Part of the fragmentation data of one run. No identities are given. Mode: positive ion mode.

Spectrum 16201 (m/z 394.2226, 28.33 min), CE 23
223.233 / 1.00 | 154.942 / 0.99 | 64.966 / 0.97 | 130.922 / 0.96 | 57.898 / 0.91.

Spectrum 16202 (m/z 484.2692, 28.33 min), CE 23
92.791 / 1.00 | 128.828 / 0.98 | 81.733 / 0.93 | 268.721 / 0.92 | 416.554 / 0.90 | 67.695 / 0.87 | 111.029 / 0.84 | 91.270 / 0.80 | 58.220 / 0.74 | 89.827 / 0.72.

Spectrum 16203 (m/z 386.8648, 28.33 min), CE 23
61.897 / 1.00 | 371.133 / 0.95 | 228.953 / 0.94 | 167.120 / 0.83 | 265.220 / 0.80.

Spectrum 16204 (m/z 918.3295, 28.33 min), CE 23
325.112 / 1.00 | 425.379 / 0.96 | 877.930 / 0.87 | 899.192 / 0.85 | 842.370 / 0.80 | 429.730 / 0.80 | 400.987 / 0.78 | 562.117 / 0.75 | 494.835 / 0.72.

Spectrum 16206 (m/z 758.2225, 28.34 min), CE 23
299.062 / 1.00 | 429.088 / 0.67 | 355.070 / 0.59 | 503.107 / 0.49 | 415.036 / 0.48 | 359.028 / 0.40 | 281.051 / 0.32 | 239.095 / 0.24 | 167.056 / 0.12 | 221.085 / 0.11 | 758.223 / 0.10 | 341.020 / 0.09 | 295.104 / 0.08 | 149.045 / 0.08 | 225.043 / 0.08 | 296.734 / 0.05 | 136.875 / 0.05 | 214.161 / 0.05 | 89.062 / 0.05 | 721.366 / 0.05 | 492.783 / 0.05 | 508.880 / 0.05.

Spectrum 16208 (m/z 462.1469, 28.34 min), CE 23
215.130 / 1.00 | 122.020 / 0.93 | 159.872 / 0.91 | 375.382 / 0.88 | 361.790 / 0.88.

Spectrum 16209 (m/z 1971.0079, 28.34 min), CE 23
202.066 / 1.00 | 322.873 / 0.51 | 194.667 / 0.49 | 204.457 / 0.49.

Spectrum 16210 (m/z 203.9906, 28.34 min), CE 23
203.991 / 1.00 | 88.978 / 0.17 | 85.921 / 0.14.

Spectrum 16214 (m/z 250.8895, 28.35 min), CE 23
135.081 / 1.00 | 55.068 / 0.84 | 165.855 / 0.79 | 76.102 / 0.75 | 218.145 / 0.75.

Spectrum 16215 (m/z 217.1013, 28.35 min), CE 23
155.070 / 1.00.

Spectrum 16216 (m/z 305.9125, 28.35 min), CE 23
61.075 / 1.00 | 99.083 / 0.99 | 104.985 / 0.95 | 85.091 / 0.93 | 170.199 / 0.86.

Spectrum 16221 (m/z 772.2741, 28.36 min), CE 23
202.089 / 1.00 | 221.085 / 0.91 | 513.979 / 0.76 | 642.225 / 0.64 | 107.967 / 0.64 | 390.817 / 0.63 | 502.959 / 0.63 | 516.171 / 0.62 | 227.070 / 0.58 | 219.172 / 0.58 | 256.982 / 0.58 | 753.351 / 0.58 | 266.205 / 0.58.

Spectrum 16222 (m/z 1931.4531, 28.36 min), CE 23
202.089 / 1.00 | 1727.217 / 0.67 | 1658.824 / 0.63 | 343.107 / 0.62 | 172.175 / 0.60 | 630.576 / 0.58 | 164.298 / 0.55 | 207.549 / 0.50 | 203.326 / 0.48.

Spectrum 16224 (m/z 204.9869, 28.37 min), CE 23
204.987 / 1.00 | 88.978 / 0.24.

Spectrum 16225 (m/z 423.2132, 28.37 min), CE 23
423.214 / 1.00 | 312.702 / 0.16 | 267.204 / 0.14 | 59.971 / 0.12 | 74.012 / 0.11 | 86.930 / 0.11 | 177.203 / 0.11 | 57.033 / 0.10.

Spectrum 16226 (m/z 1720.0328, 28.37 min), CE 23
202.089 / 1.00 | 405.356 / 0.56 | 176.942 / 0.53 | 209.371 / 0.52 | 256.048 / 0.51 | 643.597 / 0.51 | 298.692 / 0.49.

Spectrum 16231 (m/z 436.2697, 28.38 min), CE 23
152.994 / 1.00 | 150.907 / 0.93 | 70.068 / 0.88 | 138.998 / 0.82.

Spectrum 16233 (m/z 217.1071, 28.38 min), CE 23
217.108 / 1.00 | 106.916 / 0.21 | 135.953 / 0.21 | 73.076 / 0.19 | 184.006 / 0.18.

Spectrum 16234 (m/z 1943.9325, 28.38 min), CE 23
202.089 / 1.00 | 427.286 / 0.77 | 1128.477 / 0.67 | 1110.264 / 0.66 | 616.796 / 0.62 | 213.427 / 0.61 | 159.477 / 0.59 | 270.532 / 0.57 | 179.547 / 0.55 | 252.178 / 0.55 | 262.202 / 0.54 | 705.642 / 0.54 | 154.439 / 0.47.

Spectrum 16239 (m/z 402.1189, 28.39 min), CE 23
107.934 / 1.00 | 132.107 / 0.91 | 61.982 / 0.86 | 247.765 / 0.85.

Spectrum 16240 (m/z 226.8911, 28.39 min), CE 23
145.852 / 1.00 | 226.890 / 0.96 | 206.817 / 0.75 | 52.069 / 0.75.

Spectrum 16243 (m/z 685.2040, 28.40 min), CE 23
432.087 / 1.00 | 430.090 / 0.84 | 431.089 / 0.84 | 358.068 / 0.34 | 239.095 / 0.33 | 521.767 / 0.30 | 357.068 / 0.29 | 361.027 / 0.28 | 429.089 / 0.27 | 356.070 / 0.26 | 243.177 / 0.25 | 637.031 / 0.24 | 81.093 / 0.23 | 356.961 / 0.23.

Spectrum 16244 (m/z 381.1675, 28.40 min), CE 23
381.167 / 1.00 | 312.861 / 0.15 | 206.757 / 0.08 | 112.905 / 0.07 | 249.981 / 0.07 | 249.060 / 0.07 | 68.054 / 0.07.

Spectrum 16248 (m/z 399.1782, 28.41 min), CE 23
399.178 / 1.00 | 118.916 / 0.03 | 374.083 / 0.02 | 251.207 / 0.02 | 72.995 / 0.02 | 78.911 / 0.02 | 92.889 / 0.02 | 70.012 / 0.02 | 92.876 / 0.02.

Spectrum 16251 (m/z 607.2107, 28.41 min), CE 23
202.066 / 1.00 | 113.027 / 0.53 | 294.681 / 0.48 | 221.086 / 0.47 | 227.156 / 0.45.

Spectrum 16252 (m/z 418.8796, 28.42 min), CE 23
190.343 / 1.00 | 95.377 / 0.96 | 51.174 / 0.94 | 305.923 / 0.92 | 282.207 / 0.86 | 102.017 / 0.85 | 69.553 / 0.82 | 51.593 / 0.79.

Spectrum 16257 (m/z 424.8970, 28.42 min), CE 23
267.279 / 1.00 | 241.288 / 0.93 | 205.910 / 0.82 | 162.028 / 0.81 | 399.127 / 0.74 | 190.770 / 0.68.

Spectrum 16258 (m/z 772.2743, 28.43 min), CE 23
497.436 / 1.00 | 311.130 / 0.99 | 359.670 / 0.97 | 263.961 / 0.93.

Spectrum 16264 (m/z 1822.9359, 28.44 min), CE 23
1538.100 / 1.00 | 818.799 / 0.99 | 376.509 / 0.91 | 341.633 / 0.88 | 1371.872 / 0.88 | 386.714 / 0.84 | 158.736 / 0.79 | 384.166 / 0.75 | 158.478 / 0.75 | 275.185 / 0.74 | 158.191 / 0.67 | 156.938 / 0.66.

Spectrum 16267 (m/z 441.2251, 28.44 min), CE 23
441.225 / 1.00 | 187.831 / 0.05 | 54.934 / 0.05.

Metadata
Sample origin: Homo sapiens
Mass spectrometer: Thermo Orbitrap Exploris 240
Treatment: HCMV infection (TB40/E-GFP)
Time: 24 hours post infection
Strain: HFF-hTERT fibroblasts
Material: cultured fibroblast cells
Sample: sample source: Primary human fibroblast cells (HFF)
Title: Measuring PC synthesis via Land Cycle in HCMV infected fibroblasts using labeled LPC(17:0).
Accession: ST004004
